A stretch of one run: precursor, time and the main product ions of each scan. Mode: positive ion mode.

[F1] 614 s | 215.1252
           #          m/z            I
======================================
           1     215.1242         1000
           2     133.0774          224
           3     146.0687          124

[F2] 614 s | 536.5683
           #          m/z            I
======================================
           1     256.2700         1000

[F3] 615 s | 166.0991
           #          m/z            I
======================================
           1     166.0968         1000
           2     124.0850          662
           3     148.0860           82
           4     124.1347           65
           5     149.0843           58
           6     125.0778           52
           7     109.0667           45
           8      84.0616           42
           9     147.8466           29

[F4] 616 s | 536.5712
           #          m/z            I
======================================
           1     536.5698         1000
           2     284.2918          315
           3     521.5050          174
           4     348.0373          170

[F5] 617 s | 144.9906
           #          m/z            I
======================================
           1     121.9660         1000
           2     103.9532          201
           3     131.9592          135

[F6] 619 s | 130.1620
           #          m/z            I
======================================
           1     130.1591         1000
           2     113.0691          118
           3     109.2878           54
           4     106.6788           39

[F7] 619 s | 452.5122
           #          m/z            I
======================================
           1     452.5169         1000
           2     449.4285          111

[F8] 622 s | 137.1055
           #          m/z            I
======================================
           1     137.1055         1000
           2      94.0789          228
           3      82.5724          196

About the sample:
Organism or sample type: Rosmarinus officinalis
Instrument: Maxis II qTOF
Setting: plant zone 5
Method: Maxis II qTOF
Material: leaf
Project: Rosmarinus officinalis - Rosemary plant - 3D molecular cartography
